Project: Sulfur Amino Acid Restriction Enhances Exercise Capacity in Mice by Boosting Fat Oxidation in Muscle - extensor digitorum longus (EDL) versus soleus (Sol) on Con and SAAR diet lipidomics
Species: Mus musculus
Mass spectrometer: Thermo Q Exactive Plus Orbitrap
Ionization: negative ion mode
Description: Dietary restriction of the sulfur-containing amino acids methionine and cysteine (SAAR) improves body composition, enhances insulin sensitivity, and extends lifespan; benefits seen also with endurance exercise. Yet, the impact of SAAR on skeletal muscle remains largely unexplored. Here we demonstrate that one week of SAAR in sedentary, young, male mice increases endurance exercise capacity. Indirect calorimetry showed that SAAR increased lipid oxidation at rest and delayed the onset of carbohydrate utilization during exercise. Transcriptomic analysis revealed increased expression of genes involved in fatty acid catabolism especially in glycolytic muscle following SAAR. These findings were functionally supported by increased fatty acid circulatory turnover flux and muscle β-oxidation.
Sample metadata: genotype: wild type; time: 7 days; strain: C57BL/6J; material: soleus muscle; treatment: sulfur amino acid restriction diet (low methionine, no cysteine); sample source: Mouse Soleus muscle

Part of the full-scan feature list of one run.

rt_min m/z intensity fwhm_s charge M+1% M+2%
17.47 383.317 4.9e4 45 - - -
17.47 343.140 4.5e4 18 - - -
17.47 221.852 4.5e4 29 - - -
17.49 747.645 7.8e4 34 - - -
17.49 565.521 7.4e4 13 - - -
17.49 298.247 6.8e4 123 - - -
17.49 243.087 5.9e4 57 - - -
17.49 331.177 5.7e4 18 - - -
17.49 734.953 4.5e4 8 - - -
17.49 490.303 4.3e4 15 - - -
17.51 684.610 1.6e5 10 - - -
17.51 711.626 9.6e4 10 - - -
17.51 552.341 5.2e4 17 - - -
17.51 299.114 5.2e4 27 - - -
17.51 548.016 4.7e4 18 - - -
17.51 244.976 4.5e4 13 - - -
17.54 648.627 9.1e4 7 - - -
17.54 957.851 8.3e4 98 - - -
17.54 745.293 4.7e4 8 - - -
17.54 441.251 4.0e4 11 - - -
17.56 227.165 6.1e4 104 - - -
17.56 811.588 5.7e4 14 - - -
17.56 277.145 5.7e4 119 - - -
17.56 287.150 5.7e4 18 - - -
17.56 357.156 5.6e4 18 - - -
17.56 851.475 5.5e4 24 - - -
17.58 782.589 5.5e4 17 - - -
17.58 950.769 4.7e4 49 - - -
17.58 871.849 4.4e4 7 - - -
17.58 341.206 4.1e4 17 - - -
17.61 831.817 8.6e4 20 - - -
17.61 297.135 5.5e4 56 - - -
17.61 415.234 5.0e4 56 - - -
17.61 219.175 4.9e4 10 - - -
17.61 234.976 4.6e4 20 - - -
17.61 433.141 4.6e4 14 - - -
17.63 780.708 1.0e5 13 - - -
17.63 777.625 8.5e4 18 - - -
17.63 804.293 6.7e4 119 - - -
17.63 817.585 5.7e4 21 - - -
17.63 503.229 5.5e4 15 - - -
17.63 822.644 5.5e4 10 - - -
17.63 273.063 5.0e4 62 - - -
17.63 722.650 5.0e4 25 - - -
17.63 445.244 4.5e4 7 - - -
17.65 477.468 1.9e5 13 1 35 -
17.65 760.277 1.3e5 10 1 50 -
17.65 563.578 1.2e5 34 1 43 -
17.65 968.885 1.1e5 189 - - -
17.65 744.263 6.7e4 6 - - -
17.65 283.413 5.4e4 6 - - -
17.65 259.155 5.1e4 25 - - -
17.65 234.158 4.8e4 27 - - -
17.65 295.155 4.7e4 28 - - -
17.65 313.130 4.5e4 18 - - -
17.68 283.112 7.9e4 45 - - -
17.68 405.213 5.5e4 11 - - -
17.70 255.104 9.2e4 25 - - -
17.70 201.077 6.9e4 32 - - -
17.70 325.311 6.2e4 118 - - -
17.70 761.929 4.1e4 10 - - -
17.72 327.145 5.5e4 24 - - -
17.72 401.181 5.1e4 15 - - -
17.72 297.869 5.1e4 17 - - -
17.72 734.948 5.0e4 14 - - -
17.72 343.176 4.9e4 8 - - -
17.75 216.880 7.1e4 35 - - -
17.75 331.140 6.4e4 80 - - -
17.75 834.604 5.5e4 27 - - -
17.75 477.269 4.2e4 13 - - -
17.75 689.965 4.0e4 8 - - -
17.75 371.171 3.9e4 15 - - -
17.77 744.292 7.9e4 8 - - -
17.77 221.852 6.4e4 15 - - -
17.77 773.639 6.4e4 72 - - -
17.77 941.856 5.3e4 76 - - -
17.77 662.970 4.4e4 13 - - -
17.77 495.216 4.2e4 13 - - -
17.79 773.812 9.3e4 34 1 64 -
17.79 491.317 6.4e4 113 - - -
17.79 503.229 5.1e4 36 - - -
17.79 285.098 5.0e4 17 - - -
17.79 661.917 5.0e4 18 - - -
17.79 468.282 5.0e4 18 - - -
17.79 327.254 4.7e4 8 - - -
17.79 749.060 4.6e4 15 - - -
17.82 922.401 1.6e5 13 - - -
17.82 722.670 1.5e5 10 - - -
17.82 808.425 1.1e5 21 - - -
17.82 519.149 6.7e4 50 - - -
17.82 301.217 6.7e4 50 - - -
17.82 297.171 6.4e4 15 - - -
17.82 982.773 5.6e4 8 - - -
17.82 381.231 5.4e4 22 - - -
17.82 366.271 5.2e4 14 - - -
17.84 592.613 1.0e5 39 - - -
17.84 825.625 8.0e4 14 - - -
17.84 342.681 5.4e4 11 - - -
17.84 726.672 5.3e4 7 - - -
17.86 480.487 6.1e4 15 - - -
